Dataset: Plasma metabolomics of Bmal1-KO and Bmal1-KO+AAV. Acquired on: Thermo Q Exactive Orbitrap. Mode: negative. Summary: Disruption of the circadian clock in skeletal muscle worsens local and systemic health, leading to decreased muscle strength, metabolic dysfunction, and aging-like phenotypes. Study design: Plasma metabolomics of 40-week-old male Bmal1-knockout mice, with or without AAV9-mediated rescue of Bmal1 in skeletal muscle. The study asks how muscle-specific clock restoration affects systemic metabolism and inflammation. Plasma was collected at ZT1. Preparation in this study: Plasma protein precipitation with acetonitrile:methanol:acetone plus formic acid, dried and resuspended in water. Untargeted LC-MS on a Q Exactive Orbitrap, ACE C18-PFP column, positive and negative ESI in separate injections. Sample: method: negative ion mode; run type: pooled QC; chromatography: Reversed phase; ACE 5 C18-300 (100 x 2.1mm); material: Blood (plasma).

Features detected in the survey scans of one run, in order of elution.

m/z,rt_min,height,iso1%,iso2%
250.974,2.11,4.3e4,-,-
170.961,2.11,3.6e4,-,-
656.987,2.11,2.9e4,-,-
248.978,2.12,1.4e5,-,-
448.992,2.12,1.1e5,16,-
89.991,2.12,8.3e4,-,-
260.983,2.12,3.3e4,-,-
261.011,2.12,2.5e4,-,-
294.993,2.12,6.4e4,-,-
169.086,2.12,2.3e4,-,-
303.033,2.12,3.6e4,-,-
296.952,2.12,3.0e4,-,-
261.941,2.12,2.3e4,-,-
179.056,2.12,2.2e4,-,-
342.959,2.13,5.6e4,-,-
312.926,2.13,5.3e4,-,-
96.960,2.13,1.7e5,-,-
96.969,2.13,1.3e5,-,-
191.292,2.13,6.8e4,-,-
245.946,2.13,2.1e4,-,-
290.943,2.13,3.0e4,-,-
250.145,2.14,2.3e4,-,-
293.997,2.14,2.1e4,-,-
357.924,2.14,2.1e4,-,-
270.960,2.14,5.9e4,-,-
296.963,2.14,4.3e4,-,-
348.976,2.15,8.8e4,-,-
171.020,2.15,3.0e4,-,-
171.066,2.15,1.9e4,-,-
272.957,2.15,2.0e4,-,-
470.973,2.16,2.6e4,-,-
324.979,2.17,2.0e4,-,-
96.969,2.17,1.3e5,-,-
191.293,2.18,5.4e4,-,-
328.970,2.18,1.9e4,-,-
343.045,2.19,2.9e4,-,-
72.992,2.19,4.1e4,-,-
370.958,2.19,3.3e4,-,-
364.941,2.19,3.0e4,-,-
252.996,2.22,7.3e4,5,-
225.001,2.22,6.3e4,-,-
281.949,2.22,2.1e4,-,-
144.943,2.22,2.0e4,-,-
160.842,2.22,7.3e4,-,-
226.997,2.22,2.7e4,-,-
170.833,2.22,2.5e4,-,-
164.836,2.22,2.3e4,-,-
235.943,2.22,2.0e4,-,-
162.839,2.23,6.1e4,-,-
72.992,2.23,4.8e4,-,-
162.077,2.24,2.1e4,-,-
180.899,2.25,2.2e4,-,-
191.294,2.25,2.1e4,-,-
119.947,2.27,4.8e4,-,-
171.028,2.27,2.1e4,-,-
226.966,2.29,5.0e4,-,-
258.916,2.30,3.1e4,-,-
179.936,2.30,2.8e4,-,-
197.939,2.30,2.0e4,-,-
197.963,2.30,6.4e4,-,-
146.966,2.30,5.5e4,-,-
164.927,2.30,4.7e4,-,-
310.931,2.30,3.0e4,-,-
149.936,2.30,2.2e4,-,-
248.960,2.31,1.3e5,-,-
316.947,2.32,4.6e4,-,-
146.983,2.32,4.0e4,-,-
83.036,2.32,2.1e4,-,-
102.956,2.33,1.3e5,-,-
100.985,2.33,3.9e4,-,-
188.046,2.33,3.7e4,-,-
142.996,2.33,3.5e4,-,-
154.996,2.33,2.9e4,-,-
266.062,2.34,6.6e4,10,-
215.065,2.34,6.0e4,9,-
276.017,2.34,4.9e4,7,-
228.959,2.34,4.2e4,-,-
328.032,2.34,2.2e4,-,-
260.045,2.34,6.3e4,-,-
242.101,2.34,3.4e4,-,-
244.067,2.34,3.0e4,-,-
283.164,2.34,2.0e4,-,-
104.954,2.35,5.0e4,-,-
256.954,2.35,3.7e4,-,-
193.035,2.35,2.2e4,-,-
174.002,2.35,8.4e4,-,-
220.939,2.35,7.6e4,9,-
201.038,2.35,2.9e4,-,-
312.942,2.35,2.1e4,-,-
123.009,2.36,2.0e4,-,-
335.053,2.37,8.4e4,10,-
357.035,2.37,3.4e4,-,-
162.839,2.37,3.4e4,-,-
160.842,2.37,3.2e4,-,-
200.985,2.37,2.5e4,-,-
206.022,2.38,9.0e4,-,-
379.017,2.38,2.6e4,-,-
179.003,2.39,1.3e5,-,-
143.026,2.39,1.0e5,-,-
309.042,2.39,9.8e4,-,-
228.976,2.39,3.8e4,-,-
257.006,2.39,3.3e4,-,-
287.060,2.39,1.2e5,-,-
93.007,2.39,3.5e4,-,-
237.972,2.39,2.9e4,-,-
267.054,2.39,2.6e4,-,-
147.029,2.40,7.6e4,-,-
181.000,2.40,5.5e4,-,-
288.957,2.40,4.1e4,-,-
377.029,2.40,3.8e4,-,-
303.025,2.40,3.6e4,-,-
118.999,2.40,3.3e4,-,-
272.984,2.40,9.9e4,-,-
264.071,2.40,7.7e4,-,-
257.019,2.40,5.5e4,-,-
253.030,2.40,4.5e4,-,-
101.021,2.40,3.7e4,-,-
90.992,2.40,3.7e4,-,-
199.028,2.40,3.6e4,-,-
226.987,2.40,2.7e4,-,-
96.969,2.40,1.6e5,-,-
76.048,2.40,1.3e5,-,-
209.018,2.40,8.9e4,-,-
90.027,2.40,7.2e4,-,-
289.936,2.40,5.5e4,-,-
125.991,2.40,4.2e4,-,-
269.025,2.40,3.6e4,-,-
112.955,2.40,3.3e4,-,-
251.002,2.40,3.3e4,-,-
82.971,2.40,2.6e4,-,-
72.992,2.41,6.2e4,-,-
124.052,2.41,5.4e4,-,-
168.981,2.41,5.4e4,-,-
233.058,2.41,4.5e4,-,-
103.003,2.41,3.3e4,-,-
236.969,2.41,3.1e4,-,-
371.012,2.41,2.7e4,-,-
106.981,2.41,1.7e5,-,-
279.001,2.41,1.2e5,-,-
222.096,2.41,7.8e4,-,-
138.971,2.41,7.2e4,-,-
80.974,2.41,7.1e4,-,-
119.031,2.41,5.8e4,-,-
188.025,2.41,5.8e4,-,-
194.927,2.41,3.8e4,-,-
340.971,2.41,3.7e4,-,-
346.988,2.41,3.5e4,-,-
167.018,2.41,3.4e4,-,-
123.983,2.41,2.7e4,-,-
79.956,2.41,4.3e4,-,-
237.013,2.41,4.0e4,-,-
210.007,2.41,3.6e4,-,-
228.964,2.41,3.0e4,-,-
80.965,2.41,2.6e4,-,-
272.971,2.41,2.6e4,-,-
98.955,2.41,2.1e4,-,-
105.019,2.42,4.6e4,-,-
94.980,2.42,3.9e4,-,-
88.012,2.42,2.0e4,-,-
261.053,2.42,2.0e4,-,-
98.024,2.42,1.8e4,-,-
206.085,2.42,1.3e5,12,-
152.986,2.42,8.2e4,-,-
99.008,2.42,6.8e4,-,-
267.042,2.42,6.5e4,-,-
78.057,2.42,5.4e4,-,-
222.968,2.42,4.6e4,-,-
73.029,2.42,4.0e4,-,-
166.026,2.42,2.4e4,-,-
122.975,2.43,1.7e5,-,-
103.040,2.43,1.7e5,-,-
146.923,2.43,2.6e4,-,-
172.958,2.43,2.5e4,-,-
197.940,2.43,2.1e4,-,-
300.986,2.43,1.9e4,-,-
263.923,2.43,1.8e4,-,-
260.924,2.43,1.8e4,-,-
140.986,2.43,1.2e5,-,-
209.007,2.43,6.1e4,-,-
211.003,2.43,5.1e4,-,-
266.923,2.43,3.5e4,-,-
333.942,2.43,2.1e4,-,-
287.036,2.43,2.0e4,-,-
263.959,2.43,1.9e4,-,-
313.036,2.43,1.2e5,13,-
389.071,2.43,1.0e5,14,15
231.000,2.43,8.0e4,-,-
151.007,2.43,2.1e4,-,-
266.957,2.43,2.0e4,-,-
176.984,2.44,6.8e4,-,-
140.969,2.44,4.5e4,-,-
185.006,2.44,4.0e4,-,-
159.030,2.44,2.2e4,-,-
122.025,2.44,1.9e4,-,-
192.978,2.44,4.5e4,-,-
267.030,2.44,3.5e4,-,-
90.985,2.44,2.3e4,-,-
141.019,2.44,2.1e4,-,-
206.988,2.45,1.9e4,-,-
192.928,2.45,1.9e4,-,-
170.941,2.45,4.7e4,-,-
164.957,2.45,4.7e4,-,-
286.983,2.45,2.4e4,-,-
196.940,2.49,2.3e4,-,-
256.955,2.50,5.0e4,-,-
92.006,2.51,5.9e4,-,-
378.918,2.54,2.1e4,-,-
92.006,2.57,5.8e4,-,-
92.006,2.59,5.3e4,-,-
201.038,2.59,3.6e4,-,-
492.428,2.60,7.1e4,22,-
587.579,2.60,5.6e4,26,-
397.276,2.60,5.3e4,-,-
303.289,2.60,4.3e4,8,-
285.072,2.60,3.6e4,-,-
491.422,2.60,2.9e4,-,-
294.088,2.60,2.8e4,-,-
586.573,2.60,2.6e4,-,-
354.067,2.60,2.0e4,-,-
252.163,2.61,5.4e4,12,-
338.095,2.61,3.5e4,8,-
412.099,2.61,2.2e4,-,-
276.124,2.61,1.3e5,9,-
286.080,2.61,1.1e5,10,8
225.127,2.61,5.3e4,6,-
344.112,2.61,4.3e4,14,-
322.117,2.61,2.0e4,-,-
139.144,2.62,1.3e5,-,-
207.131,2.62,1.2e5,-,-
270.108,2.62,1.1e5,9,-
254.130,2.62,5.5e4,19,13
488.385,2.62,4.6e4,15,-
198.108,2.62,4.2e4,-,-
583.537,2.62,4.0e4,23,-
482.365,2.62,2.3e4,-,-
577.517,2.62,2.1e4,-,-
299.246,2.63,3.5e4,-,-
579.494,2.63,3.9e4,-,-
573.474,2.63,3.1e4,22,-
484.343,2.63,4.0e4,-,-
393.234,2.63,3.4e4,-,-
478.322,2.64,3.3e4,-,-
575.451,2.64,3.2e4,-,-
569.432,2.65,4.0e4,14,-
290.045,2.65,2.9e4,-,-
408.057,2.65,2.0e4,-,-
334.051,2.65,5.2e4,-,-
340.069,2.65,4.5e4,-,-
203.091,2.65,4.1e4,-,-
276.017,2.65,3.9e4,-,-
281.029,2.65,2.5e4,-,-
402.038,2.65,2.1e4,-,-
244.067,2.65,2.0e4,16,-
266.064,2.66,1.4e5,5,-
272.082,2.66,1.3e5,-,-
282.037,2.66,8.5e4,4,10
250.087,2.66,5.4e4,-,-
260.045,2.66,4.3e4,-,-
194.066,2.66,4.0e4,-,-
289.184,2.66,3.5e4,-,-
131.091,2.66,3.3e4,-,-
383.170,2.66,2.9e4,-,-
215.065,2.66,2.0e4,-,-
350.025,2.66,2.0e4,-,-
221.085,2.66,5.5e4,-,-
565.389,2.66,4.8e4,7,-
559.369,2.66,3.0e4,-,-
468.260,2.66,2.5e4,-,-
242.101,2.66,1.9e4,-,-
202.079,2.66,1.9e4,-,-
135.104,2.67,5.4e4,-,-
474.280,2.67,5.1e4,10,-
295.204,2.67,4.4e4,-,-
571.409,2.67,2.7e4,-,-
480.300,2.67,4.6e4,-,-
389.191,2.67,3.7e4,-,-
248.121,2.68,4.8e4,-,-
92.007,2.68,5.5e4,-,-
93.007,2.68,2.7e4,-,-
236.059,2.69,4.5e4,17,-
132.868,2.70,1.1e5,-,-
289.936,2.73,2.2e4,-,-
92.006,2.75,5.2e4,-,-
93.007,2.76,3.1e4,-,-
92.006,2.78,5.9e4,-,-
96.969,2.79,1.5e5,-,-
111.009,2.79,1.6e5,-,-
213.001,2.79,1.3e5,-,-
280.989,2.79,1.1e5,-,-
259.007,2.79,1.0e5,-,-
232.988,2.79,7.6e4,-,-
100.985,2.79,4.8e4,-,-
90.027,2.79,4.7e4,-,-
173.009,2.79,4.1e4,-,-
172.958,2.79,3.4e4,-,-
97.011,2.79,2.5e4,-,-
274.972,2.79,2.4e4,-,-
348.976,2.79,2.3e4,-,-
197.029,2.79,1.8e4,-,-
146.966,2.80,3.8e4,-,-
90.992,2.80,3.9e4,-,-
89.991,2.81,7.9e4,-,-
92.006,2.84,6.2e4,-,-
90.027,2.84,4.7e4,-,-
93.007,2.84,2.8e4,-,-
144.943,2.87,2.3e4,-,-
384.935,2.89,3.0e4,-,-
92.006,2.91,5.9e4,-,-
89.991,2.99,7.4e4,-,-
446.904,3.01,1.9e4,-,-
92.006,3.02,5.7e4,-,-
137.035,3.04,2.1e4,-,-
92.006,3.05,5.8e4,-,-
72.992,3.08,4.2e4,-,-
128.035,3.11,1.2e5,-,-
144.045,3.11,7.2e4,-,-
123.020,3.11,6.2e4,-,-
118.041,3.11,4.9e4,-,-
137.035,3.11,3.3e4,-,-
146.025,3.11,2.1e4,-,-
378.918,3.15,2.5e4,-,-
92.006,3.16,5.3e4,-,-
92.006,3.20,5.7e4,-,-
316.947,3.21,6.8e4,-,-
72.992,3.23,3.9e4,-,-
92.006,3.23,5.6e4,-,-
238.931,3.23,2.5e4,-,-
156.975,3.25,4.6e4,-,-
238.091,3.25,4.3e4,20,-
93.007,3.26,2.8e4,-,-
92.006,3.28,5.5e4,-,-
326.903,3.29,2.4e4,-,-
92.006,3.29,5.6e4,-,-
89.991,3.30,7.3e4,-,-
90.027,3.34,4.9e4,-,-
92.006,3.34,5.6e4,-,-
294.953,3.36,2.0e4,-,-
289.937,3.37,2.8e4,-,-
452.923,3.39,2.1e4,-,-
93.007,3.40,2.9e4,-,-
90.027,3.40,4.5e4,-,-
312.942,3.41,2.7e4,-,-
89.991,3.42,8.1e4,-,-
72.992,3.42,4.4e4,-,-
258.915,3.43,3.9e4,-,-
180.899,3.43,2.7e4,-,-
92.006,3.43,5.6e4,-,-
102.948,3.43,4.4e4,-,-
90.027,3.45,4.4e4,-,-
88.003,3.45,2.3e4,-,-
99.008,3.45,3.9e4,-,-
92.006,3.48,5.3e4,-,-
92.006,3.49,6.0e4,-,-
344.043,3.54,2.0e4,-,-
110.970,3.54,1.1e5,-,-
224.999,3.54,7.9e4,-,-
201.038,3.55,7.5e4,-,-
92.006,3.55,6.1e4,-,-
332.016,3.55,6.0e4,11,-
90.027,3.55,4.8e4,-,-
270.035,3.55,1.9e4,-,-
310.024,3.55,4.5e4,-,-
300.067,3.55,4.4e4,19,9
463.150,3.55,2.4e4,-,-
202.049,3.55,2.3e4,-,-
187.022,3.55,2.1e4,-,-
294.047,3.55,1.9e4,33,-
244.045,3.56,1.6e5,-,-
271.064,3.56,1.2e5,3,-
292.080,3.56,4.4e4,22,-
411.124,3.56,3.3e4,-,-
169.060,3.56,2.3e4,-,-
163.040,3.56,2.0e4,-,-
185.083,3.56,1.2e5,-,-
298.100,3.56,1.0e5,9,-
383.122,3.56,9.3e4,24,-
238.025,3.56,6.9e4,-,-
276.056,3.56,5.8e4,-,-
265.044,3.56,5.4e4,-,-
146.983,3.56,5.2e4,-,-
270.048,3.56,5.2e4,-,-
246.042,3.56,4.8e4,-,-
208.068,3.56,4.8e4,-,-
417.144,3.56,4.6e4,-,-
202.082,3.56,3.1e4,-,-
325.996,3.56,2.7e4,10,-
240.022,3.56,2.2e4,-,-
394.159,3.56,1.9e4,-,-
353.998,3.56,1.9e4,-,-
220.939,3.56,1.1e5,7,-
384.030,3.56,5.2e4,12,-
232.092,3.56,4.2e4,-,-
253.071,3.56,3.4e4,-,-
199.021,3.56,2.9e4,-,-
312.032,3.56,2.7e4,-,-
282.074,3.56,2.3e4,-,-
296.084,3.56,2.3e4,-,-
284.084,3.56,2.2e4,-,-
405.118,3.56,2.2e4,-,-
222.983,3.56,2.0e4,-,-
